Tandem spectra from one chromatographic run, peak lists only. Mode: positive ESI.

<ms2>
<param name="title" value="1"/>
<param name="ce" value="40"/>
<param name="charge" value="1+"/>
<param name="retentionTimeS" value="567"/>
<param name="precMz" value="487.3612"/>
<mz_values>90.9773 118.9205 136.9311 154.9418 172.9525 190.9630 192.9584 210.9681 220.9353 228.9789 282.9045 288.9225 300.9424 300.9782 305.1574 319.1947 337.2044 350.8916 399.1632 455.1870 456.1894 473.1208 473.1974 474.2007 487.3609</mz_values>
<intensity_values>2.7 0.8 6.8 6.8 4.3 0.7 1.2 4.1 1.1 2.8 0.5 1.7 0.7 0.8 0.6 2.4 1.5 1.9 0.6 7.0 0.8 0.7 13.1 1.7 100.0</intensity_values>
</ms2>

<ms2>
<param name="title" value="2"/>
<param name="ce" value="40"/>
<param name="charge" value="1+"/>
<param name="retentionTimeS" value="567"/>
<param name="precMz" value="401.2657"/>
<mz_values>56.9655 62.9823 125.0000 135.0025 205.8622 281.1778 299.1900 300.1935 300.9563 313.2045 317.2008 355.2134 369.2399 401.2655</mz_values>
<intensity_values>2.6 1.6 0.9 0.9 0.7 1.9 10.1 1.3 4.2 0.9 3.6 1.8 3.6 100.0</intensity_values>
</ms2>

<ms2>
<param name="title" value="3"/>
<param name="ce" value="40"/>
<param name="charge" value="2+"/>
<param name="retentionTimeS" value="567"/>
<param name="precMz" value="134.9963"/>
<mz_values>54.3166 56.9656 62.4983 64.6798 68.7598 70.9812 71.9526 79.0548 84.9603 88.9915 93.0704 107.0008 195.3631 211.6971 232.9268</mz_values>
<intensity_values>14.5 52.2 23.6 17.7 17.2 96.2 23.8 20.3 100.0 32.9 65.8 15.9 14.4 14.9 17.0</intensity_values>
</ms2>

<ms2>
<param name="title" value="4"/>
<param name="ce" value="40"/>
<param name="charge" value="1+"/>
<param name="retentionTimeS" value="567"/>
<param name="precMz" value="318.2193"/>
<mz_values>56.9642 56.9678 71.9510 96.9820 97.9661 97.9898 109.9897 110.9738 114.9924 128.0000 128.9860 141.0203 142.0157 146.0122 160.0264 170.0489 184.0645 198.0805 224.0960 226.1110 238.1116 239.0954 240.1270 252.1266 266.1431 300.9677 314.1788 316.1949</mz_values>
<intensity_values>100.0 41.6 24.1 48.4 15.0 11.7 70.0 33.1 18.2 71.5 19.5 10.9 21.3 17.8 10.4 23.7 32.3 12.0 15.8 17.9 36.5 10.8 26.7 19.9 13.4 20.6 19.1 74.1</intensity_values>
</ms2>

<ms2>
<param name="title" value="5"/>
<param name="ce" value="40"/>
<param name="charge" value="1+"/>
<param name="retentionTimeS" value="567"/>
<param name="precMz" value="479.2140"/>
<mz_values>124.9350 124.9465 142.9455 198.9741 213.8634 213.8984 300.9601 461.2035 462.2070 479.2143</mz_values>
<intensity_values>41.9 5.4 11.2 2.6 2.2 3.6 1.7 83.7 5.9 100.0</intensity_values>
</ms2>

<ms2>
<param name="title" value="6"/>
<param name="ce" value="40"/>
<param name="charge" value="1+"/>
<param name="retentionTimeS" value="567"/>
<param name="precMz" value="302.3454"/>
<mz_values>300.9612 302.2453</mz_values>
<intensity_values>1.9 100.0</intensity_values>
</ms2>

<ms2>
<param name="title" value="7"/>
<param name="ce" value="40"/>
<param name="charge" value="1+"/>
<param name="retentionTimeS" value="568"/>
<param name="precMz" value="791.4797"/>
<mz_values>86.0967 95.0860 124.9376 142.9483 176.9927 184.0738 198.9744 198.9961 216.9845 300.9623 437.2047 461.2032 535.2366 710.8060 791.4794</mz_values>
<intensity_values>3.8 2.3 8.9 2.0 7.3 3.2 100.0 2.8 4.6 7.9 2.9 4.6 2.2 2.6 47.7</intensity_values>
</ms2>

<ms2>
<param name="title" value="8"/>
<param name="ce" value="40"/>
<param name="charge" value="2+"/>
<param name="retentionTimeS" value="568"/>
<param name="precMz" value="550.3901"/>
<mz_values>81.0703 86.0969 95.0858 125.0001 131.0017 149.0122 163.0153 180.9580 184.0736 197.1203 270.6413 300.9378 300.9823 319.1941 320.1972 321.2074 337.2046 338.2075 351.2209 374.2572 410.7624 411.2644 443.2545 502.3284 503.3308 504.3400 713.8203 713.9672</mz_values>
<intensity_values>5.7 29.4 4.6 12.0 4.4 3.6 12.8 3.0 5.0 4.2 4.2 6.2 11.1 100.0 12.5 2.9 79.1 7.5 9.3 37.5 14.8 4.0 4.1 87.8 16.4 3.2 2.8 3.1</intensity_values>
</ms2>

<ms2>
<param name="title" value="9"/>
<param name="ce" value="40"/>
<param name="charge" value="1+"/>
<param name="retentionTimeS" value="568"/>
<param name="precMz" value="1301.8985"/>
<mz_values>98.9844 104.1073 124.9999 184.0734 300.9605 520.3399 782.5689 783.5689 806.5599 1301.9049</mz_values>
<intensity_values>3.8 14.7 20.5 100.0 4.3 16.5 28.5 2.5 2.7 10.4</intensity_values>
</ms2>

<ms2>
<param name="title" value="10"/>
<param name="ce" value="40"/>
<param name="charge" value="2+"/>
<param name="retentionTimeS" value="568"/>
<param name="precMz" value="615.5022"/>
<mz_values>91.0546 93.0704 95.0860 105.0700 107.0860 109.1014 119.0859 121.1016 123.1166 131.0016 131.0853 133.1015 135.1167 145.1007 147.1168 149.0120 149.1325 159.1171 161.1322 214.2119 214.2361 300.9843 319.1943 336.7470 337.2041 337.2485 597.4862 615.4942</mz_values>
<intensity_values>4.5 10.2 11.7 6.1 6.4 7.4 7.9 7.4 4.0 5.0 4.7 6.4 4.4 4.7 4.4 4.7 3.8 3.8 6.0 14.6 6.4 3.3 6.7 26.5 4.0 6.5 6.1 100.0</intensity_values>
</ms2>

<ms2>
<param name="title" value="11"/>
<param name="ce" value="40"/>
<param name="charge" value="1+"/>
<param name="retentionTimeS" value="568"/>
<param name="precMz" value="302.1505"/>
<mz_values>213.9781 214.0027</mz_values>
<intensity_values>15.8 100.0</intensity_values>
</ms2>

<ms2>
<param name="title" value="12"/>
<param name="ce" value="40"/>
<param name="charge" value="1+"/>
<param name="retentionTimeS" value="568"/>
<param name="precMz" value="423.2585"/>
<mz_values>81.0704 85.0140 103.0243 113.0088 115.0242 131.0190 133.0346 143.0191 151.0454 161.0294 162.0310 179.0395 300.9666 303.2168 304.2191 321.2273 322.2297 335.2427 339.2379 344.2422 377.2536 405.2481 423.2580</mz_values>
<intensity_values>2.0 4.2 5.1 2.1 5.3 5.3 44.2 2.9 6.0 100.0 5.2 3.1 4.2 26.8 3.3 73.4 7.2 7.9 13.2 2.2 19.0 2.4 22.8</intensity_values>
</ms2>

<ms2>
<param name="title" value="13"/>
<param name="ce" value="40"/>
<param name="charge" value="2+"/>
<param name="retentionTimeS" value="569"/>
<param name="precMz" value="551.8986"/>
<mz_values>81.0704 93.0703 95.0860 109.1015 131.0016 149.0121 197.1194 197.6216 214.1619 263.2369 319.1944 320.1983 337.2049 338.2089 374.2576 374.7593 375.2611</mz_values>
<intensity_values>8.6 2.7 8.3 3.5 17.5 13.4 12.8 2.8 2.9 2.3 29.0 5.8 15.3 3.2 100.0 47.8 8.6</intensity_values>
</ms2>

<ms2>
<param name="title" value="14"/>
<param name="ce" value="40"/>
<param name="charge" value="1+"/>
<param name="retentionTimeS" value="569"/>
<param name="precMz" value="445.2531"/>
<mz_values>73.0475 86.0968 90.9771 91.0577 125.0000 184.0741 240.0991 300.9460 313.2050 359.0292 377.2659 378.2697</mz_values>
<intensity_values>3.7 2.2 20.6 2.1 2.2 2.7 3.2 3.3 2.7 3.7 100.0 11.6</intensity_values>
</ms2>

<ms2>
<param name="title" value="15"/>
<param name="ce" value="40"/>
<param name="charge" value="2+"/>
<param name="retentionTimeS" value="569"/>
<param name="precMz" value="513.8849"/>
<mz_values>81.0704 83.0862 93.0703 95.0860 109.1013 123.1171 131.0016 149.0121 197.1194 216.4724 319.1942 320.1989 336.7471 337.2049 338.2078 374.2575 374.7592 375.2613 377.2657 411.1957</mz_values>
<intensity_values>8.5 2.1 2.9 6.6 3.6 2.0 17.1 13.8 11.6 2.1 26.1 3.9 3.6 14.7 2.5 100.0 38.0 4.7 3.5 2.3</intensity_values>
</ms2>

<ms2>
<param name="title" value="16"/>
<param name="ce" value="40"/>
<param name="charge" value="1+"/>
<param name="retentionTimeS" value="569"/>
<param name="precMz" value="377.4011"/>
<mz_values>213.8241 300.9758</mz_values>
<intensity_values>100.0 25.0</intensity_values>
</ms2>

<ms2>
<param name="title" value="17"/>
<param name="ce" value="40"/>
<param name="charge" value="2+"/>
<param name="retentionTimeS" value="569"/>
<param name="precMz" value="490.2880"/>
<mz_values>69.0704 73.0290 81.0704 85.0289 91.0396 95.0860 97.0290 98.9756 109.1013 110.9753 127.0386 128.9857 158.9967 170.9964 213.7869 213.8258 261.0266 319.1940 320.1982 321.0480 337.2048 337.2734 338.2059 350.1664 350.6684 415.2223 433.2314 490.2861</mz_values>
<intensity_values>3.7 4.6 8.9 6.2 4.5 7.3 4.9 8.9 3.1 6.1 2.9 2.6 6.3 6.9 4.2 4.7 2.6 38.4 4.5 2.9 23.4 7.4 3.1 58.3 15.8 2.7 6.5 100.0</intensity_values>
</ms2>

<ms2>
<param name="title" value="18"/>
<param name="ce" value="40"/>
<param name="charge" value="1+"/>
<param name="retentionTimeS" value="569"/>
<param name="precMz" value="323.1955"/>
<mz_values>213.6302 213.6541 300.9674 323.1953</mz_values>
<intensity_values>3.0 1.4 1.0 100.0</intensity_values>
</ms2>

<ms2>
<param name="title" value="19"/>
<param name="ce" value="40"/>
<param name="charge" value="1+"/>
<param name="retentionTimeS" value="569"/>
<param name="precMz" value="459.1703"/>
<mz_values>57.0707 71.0863 90.9771 146.9818 214.9064 313.2735 323.1956 324.1994 391.1828</mz_values>
<intensity_values>4.0 2.9 11.8 17.4 2.2 7.3 100.0 7.5 5.0</intensity_values>
</ms2>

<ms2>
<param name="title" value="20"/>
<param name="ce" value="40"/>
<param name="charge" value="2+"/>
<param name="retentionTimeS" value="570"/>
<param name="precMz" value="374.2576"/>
<mz_values>55.0550 56.9655 67.0548 69.0705 79.0548 81.0704 83.0860 93.0703 95.0859 107.0858 109.1014 112.9912 121.1014 123.1168 131.0015 149.0121 197.1192 197.6209 216.0358 243.1429 263.2371 319.1941 320.1972 337.2045 337.2710 338.2090 374.2572 393.2317</mz_values>
<intensity_values>4.3 7.3 13.5 5.0 3.1 14.5 3.0 3.7 10.1 2.7 4.9 3.0 2.1 3.1 27.8 18.1 15.5 2.4 3.1 5.4 2.5 35.4 4.4 18.5 2.9 2.7 100.0 2.9</intensity_values>
</ms2>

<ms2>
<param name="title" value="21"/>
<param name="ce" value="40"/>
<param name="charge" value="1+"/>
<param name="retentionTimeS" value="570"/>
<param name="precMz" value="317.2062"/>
<mz_values>56.9655 62.9823 71.9524 72.9604 84.9599 97.9678 98.9753 105.0015 110.9754 115.9783 119.0169 123.0117 124.9912 128.9859 137.0273 143.0018 146.9965 151.0431 171.0327 185.0483 199.0647 227.0952 239.0948 261.1159 279.1261 300.9487 315.1620 317.2071</mz_values>
<intensity_values>52.7 5.5 11.2 3.1 2.4 12.0 2.3 3.5 26.2 3.9 4.3 2.5 3.4 16.7 4.9 5.8 3.3 3.0 6.2 3.6 2.5 6.4 3.6 2.6 4.4 2.8 2.5 100.0</intensity_values>
</ms2>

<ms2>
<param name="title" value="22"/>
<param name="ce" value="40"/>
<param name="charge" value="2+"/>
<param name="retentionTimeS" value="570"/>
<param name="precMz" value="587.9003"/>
<mz_values>86.0968 95.0859 110.9753 124.9999 162.9467 163.0153 180.9572 181.0252 184.0730 214.6760 270.6411 319.1939 320.1976 321.2086 337.2044 338.2071 339.2184 351.2200 360.2221 393.2314 410.7614 411.2625 411.7667 443.2550 502.3282 503.3317 504.3426 519.3282</mz_values>
<intensity_values>27.6 3.5 2.1 11.4 2.6 12.3 3.4 2.0 4.5 5.1 3.5 100.0 12.8 2.3 67.2 8.3 3.1 6.8 2.2 2.2 21.4 8.7 2.6 6.2 89.2 16.1 3.4 2.2</intensity_values>
</ms2>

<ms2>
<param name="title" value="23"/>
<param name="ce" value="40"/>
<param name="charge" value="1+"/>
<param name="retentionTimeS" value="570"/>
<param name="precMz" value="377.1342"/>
<mz_values>214.8474 214.8863</mz_values>
<intensity_values>100.0 95.2</intensity_values>
</ms2>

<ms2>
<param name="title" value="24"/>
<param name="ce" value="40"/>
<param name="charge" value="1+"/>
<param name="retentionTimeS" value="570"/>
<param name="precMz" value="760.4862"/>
<mz_values>60.0815 86.0969 124.9376 124.9999 167.9796 184.0731</mz_values>
<intensity_values>3.7 21.3 3.3 17.3 3.8 100.0</intensity_values>
</ms2>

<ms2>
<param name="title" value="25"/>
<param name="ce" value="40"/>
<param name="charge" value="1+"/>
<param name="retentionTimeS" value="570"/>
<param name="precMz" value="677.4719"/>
<mz_values>300.9599 323.1956 324.1975 377.2634 603.4205 643.5200 677.4725</mz_values>
<intensity_values>8.0 100.0 5.8 4.8 4.9 2.2 13.6</intensity_values>
</ms2>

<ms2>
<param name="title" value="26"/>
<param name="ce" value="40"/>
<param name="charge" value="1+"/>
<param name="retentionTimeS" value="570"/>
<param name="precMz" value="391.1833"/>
<mz_values>90.9771 323.1954 324.1986</mz_values>
<intensity_values>3.9 100.0 6.8</intensity_values>
</ms2>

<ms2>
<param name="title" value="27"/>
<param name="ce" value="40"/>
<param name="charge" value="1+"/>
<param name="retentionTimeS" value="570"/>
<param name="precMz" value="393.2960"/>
<mz_values>56.9649 71.9525 97.9676 98.9758 110.9755 128.9858 300.9583 319.1939 320.1974 325.2014 337.2044 338.2083 351.2199 360.2203 393.2974</mz_values>
<intensity_values>15.4 3.2 2.8 2.6 4.7 2.6 2.7 100.0 7.0 2.1 70.2 6.3 7.8 2.6 29.7</intensity_values>
</ms2>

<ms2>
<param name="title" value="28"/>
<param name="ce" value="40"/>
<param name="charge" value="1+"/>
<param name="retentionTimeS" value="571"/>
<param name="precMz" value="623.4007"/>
<mz_values>300.9578 320.1987 323.1955 324.1987 623.4019</mz_values>
<intensity_values>5.5 2.0 100.0 5.2 5.2</intensity_values>
</ms2>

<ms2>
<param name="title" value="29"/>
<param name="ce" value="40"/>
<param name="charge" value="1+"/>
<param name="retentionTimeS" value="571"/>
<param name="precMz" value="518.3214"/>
<mz_values>51.0274 57.0324 57.0360 57.0688 57.0725 71.0707 71.0757 71.0832 71.0883 81.0727 83.0884 85.0976 85.1041 86.0926 86.0993 95.0885 104.1012 104.1099 109.1042 146.9704 146.9850 213.7694 213.7958 257.2509 313.2734 459.2477 460.2521 518.3195</mz_values>
<intensity_values>4.8 2.9 2.7 11.9 12.0 2.4 4.2 5.3 9.8 4.2 4.6 2.7 6.8 12.0 33.4 7.1 3.0 14.4 3.7 9.2 69.2 10.8 3.7 3.1 32.6 100.0 3.4 91.7</intensity_values>
</ms2>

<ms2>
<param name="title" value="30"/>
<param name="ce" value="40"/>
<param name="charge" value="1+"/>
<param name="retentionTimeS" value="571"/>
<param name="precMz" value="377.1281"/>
<mz_values>214.0357 300.9477 300.9894</mz_values>
<intensity_values>100.0 20.6 12.9</intensity_values>
</ms2>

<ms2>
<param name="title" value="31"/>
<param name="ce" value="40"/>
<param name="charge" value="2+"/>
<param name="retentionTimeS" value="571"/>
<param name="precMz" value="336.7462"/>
<mz_values>55.0550 57.0342 57.0706 67.0549 69.0705 79.0548 81.0704 83.0861 91.0545 93.0704 95.0860 97.1016 105.0704 107.0857 109.1015 119.0857 121.1014 123.1169 131.0022 133.1008 135.1166 137.1323 147.1169 149.1326 197.1194 245.2264 263.2369 319.1937</mz_values>
<intensity_values>29.2 33.2 9.6 72.0 44.8 15.4 93.9 34.3 10.5 23.0 100.0 19.7 9.6 17.7 52.5 9.6 19.1 24.5 9.6 14.9 13.0 10.8 10.7 9.8 11.0 11.5 23.8 8.2</intensity_values>
</ms2>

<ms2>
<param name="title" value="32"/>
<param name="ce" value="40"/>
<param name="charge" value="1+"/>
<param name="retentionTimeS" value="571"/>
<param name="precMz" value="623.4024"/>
<mz_values>214.8536 214.8739 214.8944 300.9664 323.1957 324.1995 623.4011</mz_values>
<intensity_values>2.5 3.8 2.1 4.0 100.0 5.0 5.8</intensity_values>
</ms2>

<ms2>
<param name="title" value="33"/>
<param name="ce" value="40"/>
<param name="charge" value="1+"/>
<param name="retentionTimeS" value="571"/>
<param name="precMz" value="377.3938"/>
<mz_values>300.9735</mz_values>
<intensity_values>100.0</intensity_values>
</ms2>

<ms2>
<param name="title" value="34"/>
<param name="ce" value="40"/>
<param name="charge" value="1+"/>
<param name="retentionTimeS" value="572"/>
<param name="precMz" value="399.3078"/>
<mz_values>56.9655 62.9824 64.9780 86.0969 95.0857 104.9925 124.9998 137.0185 194.9360 262.9230 300.9696 319.1942 321.2092 325.2113 326.2148 337.2038 339.2214 399.3079</mz_values>
<intensity_values>1.7 1.5 3.0 3.3 1.0 4.6 1.2 28.2 1.2 2.8 2.2 2.5 1.5 50.6 5.5 1.9 3.0 100.0</intensity_values>
</ms2>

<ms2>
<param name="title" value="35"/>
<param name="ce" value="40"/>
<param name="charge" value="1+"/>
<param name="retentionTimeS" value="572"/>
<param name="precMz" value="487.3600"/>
<mz_values>90.9772 136.9314 142.9386 154.9415 172.9538 210.9684 213.7723 213.7972 213.8310 213.8638 213.8892 220.9348 288.9223 300.9753 305.1565 337.2097 350.8928 418.8840 455.1862 473.1986 487.3608</mz_values>
<intensity_values>2.1 1.3 0.5 0.9 0.6 0.7 0.6 1.0 4.2 0.9 0.6 0.7 1.1 2.0 0.5 0.5 1.6 0.5 1.2 2.1 100.0</intensity_values>
</ms2>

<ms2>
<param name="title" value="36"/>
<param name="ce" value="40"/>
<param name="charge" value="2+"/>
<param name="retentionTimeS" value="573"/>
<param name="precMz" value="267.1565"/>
<mz_values>55.0550 56.9654 57.0705 67.0548 69.0704 71.0860 81.0703 83.0861 95.0860 97.1014 100.0758 109.1009 111.0800 111.1168 114.0912 121.1008 129.5243 135.1162 138.5295 148.5323 149.1324 157.5379 216.5075 233.2258 251.2370 267.1560 285.1740 300.9624</mz_values>
<intensity_values>6.6 3.7 10.1 3.8 13.6 6.4 8.4 15.2 8.9 12.9 4.3 4.8 4.8 4.1 4.3 5.4 4.5 5.4 3.6 6.1 4.8 6.9 11.9 13.4 12.9 100.0 6.5 3.6</intensity_values>
</ms2>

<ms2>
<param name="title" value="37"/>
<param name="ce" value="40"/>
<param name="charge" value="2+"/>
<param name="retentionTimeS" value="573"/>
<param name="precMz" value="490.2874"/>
<mz_values>69.0342 69.0705 73.0290 81.0704 85.0290 91.0395 95.0858 97.0288 98.9758 110.9757 128.9860 143.0016 147.0311 158.9965 170.9964 213.3245 219.0181 219.0523 300.9674 319.1943 320.1980 321.0493 337.2049 337.2727 338.2087 350.1667 350.6684 490.2864</mz_values>
<intensity_values>2.9 4.1 4.1 6.8 6.9 4.5 5.9 5.9 7.6 5.5 3.3 2.6 3.1 6.4 7.1 8.1 2.9 3.6 2.8 41.7 6.9 2.8 28.7 4.5 3.8 61.7 19.7 100.0</intensity_values>
</ms2>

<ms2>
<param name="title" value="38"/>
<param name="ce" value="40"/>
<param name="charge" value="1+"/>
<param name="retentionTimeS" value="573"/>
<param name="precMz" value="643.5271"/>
<mz_values>63.8913 130.9196 215.2728 300.9757 381.1921 643.5270</mz_values>
<intensity_values>1.0 1.1 5.8 1.7 1.2 100.0</intensity_values>
</ms2>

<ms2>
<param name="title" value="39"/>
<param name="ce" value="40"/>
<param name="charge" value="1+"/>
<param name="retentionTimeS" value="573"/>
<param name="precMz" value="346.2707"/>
<mz_values>80.9484 90.9770 122.0262 135.0807 170.0210 215.8143 287.2057 300.9467 300.9863 305.2166 346.2718</mz_values>
<intensity_values>1.6 2.3 1.2 1.5 3.0 12.9 5.6 2.8 2.1 10.0 100.0</intensity_values>
</ms2>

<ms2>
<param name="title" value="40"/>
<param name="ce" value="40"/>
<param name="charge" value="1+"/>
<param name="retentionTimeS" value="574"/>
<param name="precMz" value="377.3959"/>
<mz_values>214.9534 300.9639</mz_values>
<intensity_values>100.0 37.7</intensity_values>
</ms2>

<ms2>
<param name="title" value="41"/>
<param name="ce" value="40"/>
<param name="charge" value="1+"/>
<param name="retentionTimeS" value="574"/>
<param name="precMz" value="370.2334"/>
<mz_values>55.0549 73.0473 83.0862 90.9771 91.0578 107.0525 119.9027 214.9345 214.9717 268.9783 285.0087 300.9644 302.2449 303.2478 355.0710</mz_values>
<intensity_values>6.1 38.8 4.7 100.0 41.1 9.4 4.3 13.8 7.9 14.3 23.3 19.6 95.5 7.6 32.7</intensity_values>
</ms2>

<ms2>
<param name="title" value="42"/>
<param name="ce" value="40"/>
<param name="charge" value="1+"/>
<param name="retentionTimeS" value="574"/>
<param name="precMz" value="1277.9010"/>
<mz_values>98.9845 104.1074 124.9999 184.0733 496.3395 782.5692 783.5725 1277.9023</mz_values>
<intensity_values>4.3 14.0 21.0 100.0 17.5 26.4 3.2 9.7</intensity_values>
</ms2>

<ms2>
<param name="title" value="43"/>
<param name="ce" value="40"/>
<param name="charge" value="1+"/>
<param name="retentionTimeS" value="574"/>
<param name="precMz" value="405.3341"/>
<mz_values>64.9780 90.9770 95.0859 131.8533 146.1557 200.9539 208.1233 221.8890 300.9400 300.9805 324.3031 373.2650 391.2914 405.3358</mz_values>
<intensity_values>7.5 2.6 1.7 1.3 1.6 5.7 1.3 1.3 2.2 2.6 1.4 5.3 1.7 100.0</intensity_values>
</ms2>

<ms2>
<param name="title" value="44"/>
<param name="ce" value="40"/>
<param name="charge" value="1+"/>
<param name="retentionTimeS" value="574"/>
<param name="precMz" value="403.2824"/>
<mz_values>86.0970 90.9771 124.9998 163.0158 213.7479 273.1798 300.9495 303.2168 321.2276 322.2298 339.2376 371.2555 372.2582 403.2771</mz_values>
<intensity_values>8.7 8.6 3.3 2.4 13.1 2.1 3.0 3.6 13.8 3.8 2.7 100.0 10.9 16.9</intensity_values>
</ms2>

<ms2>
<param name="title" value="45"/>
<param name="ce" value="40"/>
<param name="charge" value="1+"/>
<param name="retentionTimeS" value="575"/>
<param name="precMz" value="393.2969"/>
<mz_values>56.9656 71.9527 97.9677 110.9757 123.0448 128.9854 171.0333 239.0966 319.1944 320.1980 325.2018 337.2048 338.2095 351.2199 360.2200 393.2973</mz_values>
<intensity_values>17.7 3.5 2.4 5.7 4.1 3.0 2.2 2.1 91.0 9.9 1.8 72.4 6.6 8.2 3.6 100.0</intensity_values>
</ms2>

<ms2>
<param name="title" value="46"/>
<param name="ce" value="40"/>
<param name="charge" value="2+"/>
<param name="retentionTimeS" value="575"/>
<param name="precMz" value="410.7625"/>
<mz_values>67.0548 71.0736 71.9525 81.0704 86.0969 95.0859 98.9845 110.9755 124.9999 162.9469 163.0153 180.9576 181.0262 184.0735 198.9679 270.6422 319.1942 320.1977 321.2097 337.2046 338.2078 339.2201 351.2201 360.2200 443.2538 502.3287 503.3320 504.3420</mz_values>
<intensity_values>5.3 6.1 2.4 6.0 41.5 4.3 2.5 3.6 13.9 2.6 13.1 5.2 2.6 6.0 3.7 3.8 100.0 13.5 5.7 67.6 11.0 6.4 6.8 3.0 3.4 69.4 15.8 7.6</intensity_values>
</ms2>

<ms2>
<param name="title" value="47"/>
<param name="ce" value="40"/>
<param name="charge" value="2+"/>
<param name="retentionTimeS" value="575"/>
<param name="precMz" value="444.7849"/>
<mz_values>73.0474 86.0969 90.9772 104.1074 112.9913 120.5191 125.0000 129.5244 131.0016 138.5297 148.5322 157.5375 164.5453 184.0736 216.5338 240.0992 258.6413 267.6472 268.1486 276.6527 313.2053 319.1942 337.2050 359.0281 377.2664 393.2290 444.7854 478.3292</mz_values>
<intensity_values>5.5 15.5 14.0 28.8 15.1 6.0 8.5 32.3 8.0 10.5 28.8 46.1 5.2 33.2 8.5 9.3 6.3 21.1 6.3 6.9 10.0 24.2 16.8 9.6 77.4 7.8 100.0 21.1</intensity_values>
</ms2>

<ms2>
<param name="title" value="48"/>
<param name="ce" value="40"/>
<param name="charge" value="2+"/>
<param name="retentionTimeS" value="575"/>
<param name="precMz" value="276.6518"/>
<mz_values>57.0707 79.0544 81.0705 84.9602 85.1018 93.0702 104.1072 114.0911 121.1012 129.5236 147.1168 149.1320 149.5478 150.0500 150.5480 155.6347 157.5373 163.6605 184.0735 214.3829 214.4042 235.1702 245.0361 267.6480 276.6537 278.1682 300.9762 476.2225</mz_values>
<intensity_values>13.4 8.4 13.9 10.3 7.9 15.3 20.9 12.3 11.0 13.5 6.9 10.1 13.2 16.8 12.1 7.8 9.8 7.2 11.4 8.1 100.0 13.8 12.5 22.4 10.6 10.5 22.9 7.7</intensity_values>
</ms2>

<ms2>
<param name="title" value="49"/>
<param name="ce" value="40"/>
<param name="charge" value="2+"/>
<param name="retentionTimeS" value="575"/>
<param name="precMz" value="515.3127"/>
<mz_values>86.0969 104.1072 105.1107 124.9998 136.9310 154.9417 162.9467 163.0154 180.9573 184.0733 198.9680 210.9678 240.0996 313.2735 478.3286 485.7759 486.2791 515.3134 926.5192</mz_values>
<intensity_values>17.2 100.0 3.3 3.6 2.4 2.2 3.8 2.2 8.4 6.0 7.0 2.3 2.1 2.9 6.7 8.1 2.7 66.5 5.2</intensity_values>
</ms2>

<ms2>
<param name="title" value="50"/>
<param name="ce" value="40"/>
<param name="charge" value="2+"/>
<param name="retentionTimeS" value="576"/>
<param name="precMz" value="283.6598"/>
<mz_values>56.9655 57.0706 71.0862 86.0969 104.1073 112.9912 120.5192 124.9999 129.5243 131.0016 136.5321 138.5296 148.5321 157.5374 162.9465 164.5452 180.9574 184.0734 210.9680 240.0997 258.6417 267.6467 268.1486 276.6522 277.1540 283.6599 288.1601 313.2049</mz_values>
<intensity_values>7.1 6.6 3.8 9.2 20.2 14.7 8.4 4.1 36.4 7.6 3.5 13.2 31.7 42.7 3.5 8.0 5.4 26.9 5.6 5.5 8.8 100.0 25.1 22.0 6.1 7.3 4.4 6.4</intensity_values>
</ms2>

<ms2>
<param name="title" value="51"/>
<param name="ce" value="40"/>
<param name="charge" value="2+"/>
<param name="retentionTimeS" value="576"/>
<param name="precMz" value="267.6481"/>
<mz_values>56.9655 57.0706 69.0705 71.0862 83.0860 86.0970 97.1016 104.1073 112.9912 120.5192 124.9998 129.5244 131.0015 138.5296 148.5321 157.5375 158.0387 164.5456 180.9575 184.0736 213.5442 213.5707 240.0997 251.2368 258.6415 267.6470 276.6521 313.2052</mz_values>
<intensity_values>14.9 16.8 7.8 10.8 9.3 15.3 8.6 33.0 30.9 13.9 7.8 67.0 15.9 29.2 66.4 100.0 7.5 12.1 10.1 47.3 9.3 9.8 9.1 6.7 22.4 85.1 19.3 10.5</intensity_values>
</ms2>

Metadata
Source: Triticum aestivum
Mass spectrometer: Thermo Q Exactive HF-X Orbitrap
Extract: 80% methanol
Material: grain
Strain: Zhoumai 22
Method: positive polarity, C18
Sample: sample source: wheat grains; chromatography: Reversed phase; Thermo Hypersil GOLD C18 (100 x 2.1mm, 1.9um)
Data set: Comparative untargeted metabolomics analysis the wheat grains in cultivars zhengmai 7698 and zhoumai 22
